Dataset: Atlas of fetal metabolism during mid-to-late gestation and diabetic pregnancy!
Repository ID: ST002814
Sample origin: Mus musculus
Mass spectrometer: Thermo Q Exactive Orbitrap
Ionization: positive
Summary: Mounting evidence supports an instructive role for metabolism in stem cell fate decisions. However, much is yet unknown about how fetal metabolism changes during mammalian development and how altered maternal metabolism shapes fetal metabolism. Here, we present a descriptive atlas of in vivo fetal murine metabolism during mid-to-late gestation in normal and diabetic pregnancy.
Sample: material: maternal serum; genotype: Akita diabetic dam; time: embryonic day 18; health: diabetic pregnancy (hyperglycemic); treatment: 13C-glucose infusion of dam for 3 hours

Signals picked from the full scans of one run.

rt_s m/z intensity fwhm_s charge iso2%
802 115.0946 6.0e3 186 - -
802 218.0254 5.9e3 67 - -
802 338.8826 5.7e3 32 - -
802 120.1018 5.7e3 88 - -
802 148.0793 5.5e3 78 - -
802 177.1480 4.9e3 53 - -
805 400.8860 2.5e4 168 - -
805 322.9089 2.4e4 147 - -
805 396.9142 2.4e4 150 - -
805 295.9719 1.0e4 90 - -
805 193.9876 6.2e3 110 - -
805 171.0528 5.1e3 28 - -
805 172.1690 4.9e3 42 - -
805 150.1201 4.4e3 35 - -
809 180.1013 5.7e3 106 - -
812 215.0154 9.2e4 130 1 17
812 212.0107 3.5e4 45 - -
812 212.1177 1.0e4 42 - -
812 212.0736 1.0e4 39 - -
812 399.8892 8.3e3 151 - -
812 136.0614 6.3e3 182 - -
812 160.0599 4.9e3 57 - -
812 274.2727 4.9e3 39 - -
812 258.9791 4.7e3 14 - -
812 226.1066 4.4e3 18 - -
816 230.9895 1.1e4 99 - -
819 115.0865 8.4e3 141 - -
819 117.1386 5.4e3 176 - -
823 257.9317 2.1e5 39 - -
823 262.8871 7.4e4 39 - -
823 279.9136 4.1e4 39 - -
823 284.8689 3.8e4 39 - -
823 434.8902 3.1e4 32 - -
823 417.8636 1.6e4 32 - -
823 444.8006 5.5e3 25 - -
823 212.1637 5.4e3 162 - -
823 124.0391 4.9e3 120 - -
826 274.9582 6.6e4 39 - -
826 136.0423 1.2e4 147 - -
826 439.8457 1.2e4 32 - -
826 325.8953 1.0e4 35 - -
826 300.8427 7.9e3 32 - -
826 278.8609 7.6e3 28 - -
826 495.8460 5.2e3 32 - -
826 135.0801 5.0e3 32 - -
826 286.2000 4.6e3 21 - -
826 206.1017 4.5e3 25 - -
830 315.0784 2.0e5 74 1 -
830 212.1365 1.2e4 96 - -
830 148.0600 8.8e3 199 - -
830 321.9124 6.9e3 151 - -
830 469.0188 6.3e3 32 - -
830 365.2052 6.2e3 179 - -
830 317.9409 5.4e3 74 - -
834 337.8975 1.4e5 35 - -
834 354.9241 9.8e4 39 - -
834 359.8794 4.5e4 39 - -
834 342.8530 4.3e4 39 - -
834 364.8349 3.5e4 39 - -
834 147.0760 3.0e4 177 - -
834 105.0740 2.1e4 202 - -
834 386.8164 1.0e4 35 - -
834 306.8508 9.9e3 39 - -
834 332.0526 8.5e3 165 - -
834 294.1002 6.9e3 35 - -
834 202.1065 5.8e3 155 - -
834 186.1231 5.4e3 148 - -
834 278.2103 4.7e3 32 - -
837 76.0397 5.4e4 175 - -
837 289.0472 1.4e4 28 - -
841 342.2007 8.6e3 88 - -
841 332.1840 6.5e3 189 - -
841 199.9969 5.8e3 148 - -
841 104.0821 5.6e3 60 - -
841 251.0688 5.5e3 53 - -
841 272.0318 5.1e3 39 - -
841 118.0507 5.1e3 60 - -
841 171.1199 4.8e3 60 - -
841 240.9241 4.5e3 43 - -
841 191.1271 4.0e3 28 - -
844 212.1048 3.1e4 164 - -
844 164.0913 1.8e4 225 - -
844 195.0872 1.4e4 248 - -
844 170.1170 1.2e4 245 - -
844 117.0698 9.5e3 196 - -
844 171.1723 6.3e3 32 - -
844 113.0709 6.0e3 172 - -
844 177.0855 5.4e3 166 - -
844 166.0970 5.1e3 127 - -
844 204.1589 4.4e3 46 - -
848 212.0587 3.4e4 67 - -
848 277.1979 1.0e4 219 - -
848 262.1427 6.4e3 176 - -
848 161.0916 5.4e3 95 - -
848 262.9059 5.2e3 123 - -
848 236.1118 5.0e3 71 - -
848 354.2833 4.8e3 21 - -
851 212.0859 3.3e4 232 - -
851 315.1570 2.5e4 151 - -
851 212.0807 1.2e4 196 - -
